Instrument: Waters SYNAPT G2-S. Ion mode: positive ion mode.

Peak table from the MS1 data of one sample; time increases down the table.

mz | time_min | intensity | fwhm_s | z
258.279 | 15.65 | 5.3e2 | 22 | -
230.247 | 15.67 | 9.0e2 | 30 | -
439.172 | 15.67 | 6.3e2 | 35 | -
402.408 | 15.69 | 4.8e2 | 13 | -
356.071 | 15.70 | 6.2e2 | 18 | -
516.540 | 15.70 | 6.2e2 | 51 | -
537.164 | 15.74 | 1.2e3 | 47 | -
212.237 | 15.76 | 5.3e2 | 31 | -
613.181 | 15.84 | 1.5e3 | 85 | -
836.241 | 15.90 | 9.2e2 | 17 | -
279.093 | 15.92 | 7.4e2 | 79 | -
781.142 | 16.01 | 7.0e2 | 20 | -
117.102 | 16.01 | 6.2e2 | 10 | -
297.145 | 16.02 | 5.9e2 | 21 | 1
799.246 | 16.08 | 6.8e2 | 35 | -
551.630 | 16.11 | 1.1e3 | 151 | -
528.512 | 16.17 | 5.4e2 | 31 | -
688.198 | 16.19 | 1.4e3 | 149 | -
614.184 | 16.24 | 5.7e2 | 6 | -
836.235 | 16.29 | 1.0e3 | 37 | -
689.197 | 16.33 | 5.8e2 | 40 | -
297.143 | 16.34 | 5.0e2 | 13 | -
799.237 | 16.40 | 6.4e2 | 6 | -
209.155 | 16.42 | 4.9e2 | 11 | -
487.505 | 16.44 | 1.6e3 | 333 | -
355.069 | 16.46 | 1.8e3 | 75 | -
326.377 | 16.49 | 9.3e2 | 56 | -
781.154 | 16.49 | 7.0e2 | 10 | -
189.179 | 16.49 | 5.5e2 | 51 | -
836.229 | 16.51 | 1.0e3 | 3 | -
226.180 | 16.56 | 6.8e2 | 7 | -
439.171 | 16.58 | 8.4e2 | 52 | 1
169.133 | 16.60 | 6.4e2 | 46 | -
613.180 | 16.61 | 1.7e3 | 121 | -
194.153 | 16.63 | 6.1e2 | 18 | 1
801.236 | 16.63 | 6.0e2 | 4 | 1
800.254 | 16.73 | 6.6e2 | 5 | -
209.153 | 16.73 | 4.9e2 | 21 | -
536.163 | 16.74 | 2.3e3 | 208 | -
503.106 | 16.74 | 5.5e2 | 45 | -
836.234 | 16.76 | 9.7e2 | 35 | 1
762.217 | 16.83 | 1.3e3 | 39 | -
356.070 | 16.83 | 6.1e2 | 65 | -
130.159 | 16.86 | 9.9e2 | 43 | -
269.303 | 16.86 | 7.1e2 | 171 | -
389.395 | 16.86 | 5.5e2 | 21 | -
460.476 | 16.88 | 5.1e2 | 16 | -
538.169 | 16.92 | 5.6e2 | 6 | -
763.214 | 16.92 | 5.3e2 | 21 | 1
335.341 | 16.93 | 5.3e2 | 19 | -
780.148 | 17.00 | 1.3e3 | 21 | -
779.149 | 17.06 | 1.9e3 | 22 | -
800.235 | 17.06 | 6.2e2 | 12 | -
182.190 | 17.06 | 6.1e2 | 4 | -
459.474 | 17.15 | 2.4e3 | 283 | -
632.109 | 17.15 | 7.2e2 | 11 | -
130.159 | 17.17 | 1.0e3 | 33 | -
614.179 | 17.17 | 8.0e2 | 6 | -
124.087 | 17.17 | 7.1e2 | 22 | -
708.127 | 17.17 | 6.7e2 | 52 | -
570.597 | 17.18 | 5.4e2 | 19 | -
633.116 | 17.18 | 5.2e2 | 8 | -
341.017 | 17.20 | 7.5e2 | 45 | 1
836.235 | 17.20 | 6.2e2 | 18 | -
516.539 | 17.23 | 6.0e2 | 34 | -
194.154 | 17.28 | 5.8e2 | 58 | -
366.408 | 17.35 | 5.6e2 | 22 | -
114.893 | 17.37 | 6.0e2 | 20 | -
802.248 | 17.38 | 6.9e2 | 9 | 1
801.235 | 17.50 | 5.6e2 | 8 | -
800.245 | 17.53 | 1.6e3 | 29 | -
836.236 | 17.53 | 6.6e2 | 118 | -
139.915 | 17.55 | 7.6e2 | 48 | -
799.246 | 17.60 | 2.0e3 | 72 | -
802.244 | 17.62 | 8.7e2 | 26 | 1
341.020 | 17.64 | 4.8e2 | 14 | -
326.378 | 17.65 | 7.4e2 | 38 | -
800.247 | 17.70 | 1.5e3 | 34 | -
801.244 | 17.70 | 1.3e3 | 40 | -
762.217 | 17.70 | 9.0e2 | 39 | -
632.112 | 17.78 | 9.3e2 | 71 | -
285.334 | 17.80 | 8.9e2 | 23 | -
631.111 | 17.82 | 1.4e3 | 65 | -
783.149 | 17.84 | 5.3e2 | 13 | -
633.110 | 17.85 | 6.7e2 | 49 | 1
160.901 | 17.90 | 1.1e3 | 91 | -
801.251 | 17.90 | 9.0e2 | 15 | -
402.409 | 17.92 | 5.4e2 | 47 | -
706.131 | 18.01 | 2.0e3 | 142 | -
782.143 | 18.01 | 7.6e2 | 8 | -
833.244 | 18.09 | 2.0e3 | 11 | -
178.873 | 18.09 | 8.6e2 | 72 | -
782.148 | 18.12 | 1.1e3 | 45 | -
707.128 | 18.14 | 1.7e3 | 70 | -
762.224 | 18.14 | 7.0e2 | 6 | -
780.149 | 18.16 | 2.0e3 | 86 | -
537.165 | 18.19 | 1.1e3 | 46 | -
415.036 | 18.22 | 6.8e2 | 16 | 1
801.251 | 18.28 | 8.5e2 | 11 | -
708.128 | 18.28 | 8.3e2 | 34 | -
613.187 | 18.28 | 6.4e2 | 18 | -
139.915 | 18.32 | 6.1e2 | 44 | -
783.143 | 18.34 | 7.8e2 | 15 | 1
189.179 | 18.36 | 5.7e2 | 24 | -
782.157 | 18.36 | 4.8e2 | 5 | 1
570.599 | 18.37 | 5.5e2 | 12 | -
781.148 | 18.48 | 2.0e3 | 76 | -
800.251 | 18.49 | 8.7e2 | 9 | -
516.539 | 18.51 | 5.9e2 | 43 | -
488.509 | 18.51 | 5.7e2 | 9 | -
136.940 | 18.53 | 5.6e2 | 40 | -
439.171 | 18.57 | 1.0e3 | 94 | -
114.893 | 18.57 | 6.3e2 | 47 | -
112.896 | 18.59 | 1.1e3 | 116 | -
551.635 | 18.59 | 9.2e2 | 8 | -
142.035 | 18.61 | 2.1e3 | 118 | -
708.131 | 18.61 | 9.3e2 | 29 | -
528.512 | 18.61 | 5.2e2 | 34 | -
341.017 | 18.64 | 4.9e2 | 18 | 1
241.988 | 18.69 | 7.6e2 | 15 | -
144.032 | 18.71 | 8.4e2 | 10 | -
802.244 | 18.73 | 6.1e2 | 49 | -
530.527 | 18.73 | 4.9e2 | 10 | -
278.952 | 18.74 | 6.6e2 | 49 | -
801.253 | 18.78 | 5.8e2 | 8 | -
376.931 | 18.80 | 5.1e2 | 26 | -
338.966 | 18.80 | 4.9e2 | 13 | -
783.146 | 18.80 | 4.9e2 | 53 | -
225.009 | 18.81 | 6.9e2 | 20 | -
189.179 | 18.84 | 5.4e2 | 16 | -
294.928 | 18.84 | 5.3e2 | 27 | -
143.038 | 18.86 | 6.0e2 | 25 | -
356.070 | 18.86 | 5.3e2 | 13 | -
782.147 | 18.88 | 8.5e2 | 46 | -
707.134 | 18.91 | 8.4e2 | 5 | -
536.164 | 19.06 | 1.2e3 | 6 | -
389.395 | 19.06 | 5.5e2 | 7 | -
125.025 | 19.11 | 8.9e2 | 73 | -
836.244 | 19.23 | 5.4e2 | 6 | 1
241.274 | 19.25 | 6.6e2 | 6 | -
631.116 | 19.25 | 6.4e2 | 7 | -
126.022 | 19.26 | 7.3e2 | 96 | -
781.154 | 19.30 | 7.4e2 | 5 | -
802.248 | 19.35 | 5.2e2 | 13 | -
762.216 | 19.46 | 7.6e2 | 43 | 1
688.197 | 19.50 | 7.4e2 | 20 | 1
262.982 | 19.52 | 5.2e2 | 9 | -
398.975 | 19.52 | 5.1e2 | 44 | 1
780.149 | 19.53 | 1.2e3 | 73 | -
326.377 | 19.53 | 8.2e2 | 118 | -
260.957 | 19.53 | 5.1e2 | 33 | -
143.031 | 19.55 | 1.5e3 | 97 | -
706.130 | 19.57 | 1.2e3 | 46 | -
322.989 | 19.57 | 5.7e2 | 26 | -
785.230 | 19.57 | 5.2e2 | 50 | -
242.984 | 19.58 | 8.8e2 | 52 | -
781.153 | 19.62 | 1.1e3 | 7 | -
102.968 | 19.66 | 6.8e2 | 90 | -
194.153 | 19.66 | 4.8e2 | 38 | -
241.988 | 19.80 | 9.5e2 | 72 | -
802.246 | 19.82 | 5.1e2 | 27 | -
800.247 | 19.85 | 1.2e3 | 33 | -
158.012 | 19.87 | 1.8e3 | 168 | -
836.236 | 19.87 | 7.0e2 | 36 | -
537.168 | 19.89 | 5.2e2 | 14 | -
257.967 | 20.00 | 1.0e3 | 46 | -
781.148 | 20.00 | 9.3e2 | 63 | -
214.954 | 20.02 | 7.1e2 | 78 | -
436.943 | 20.04 | 7.7e2 | 82 | -
376.931 | 20.05 | 5.5e2 | 34 | -
761.225 | 20.07 | 7.8e2 | 7 | -
262.980 | 20.10 | 5.8e2 | 82 | -
802.238 | 20.18 | 5.3e2 | 28 | 1
360.957 | 20.22 | 6.2e2 | 61 | -
415.035 | 20.24 | 5.0e2 | 16 | -
707.128 | 20.27 | 9.3e2 | 29 | -
538.159 | 20.27 | 4.9e2 | 48 | -
159.008 | 20.29 | 2.1e3 | 110 | -
338.967 | 20.30 | 1.3e3 | 103 | -
613.185 | 20.36 | 6.8e2 | 16 | -
269.302 | 20.41 | 6.1e2 | 29 | -
414.952 | 20.42 | 7.9e2 | 67 | -
389.399 | 20.45 | 5.3e2 | 8 | -
402.408 | 20.50 | 4.9e2 | 29 | 1
800.247 | 20.54 | 1.2e3 | 174 | -
782.142 | 20.54 | 5.8e2 | 12 | -
389.396 | 20.54 | 5.5e2 | 41 | -
802.246 | 20.56 | 5.3e2 | 28 | -
688.198 | 20.66 | 6.5e2 | 14 | -
801.253 | 20.68 | 5.3e2 | 13 | -
257.964 | 20.69 | 6.3e2 | 9 | -
780.149 | 20.76 | 1.1e3 | 83 | -
102.968 | 20.77 | 5.4e2 | 55 | -
835.230 | 20.89 | 7.9e2 | 5 | -
782.143 | 20.94 | 5.5e2 | 12 | -
285.334 | 21.02 | 6.9e2 | 47 | -
835.227 | 21.02 | 6.0e2 | 6 | -
570.596 | 21.11 | 5.0e2 | 24 | -
688.193 | 21.14 | 5.1e2 | 5 | -
707.129 | 21.21 | 9.4e2 | 50 | -
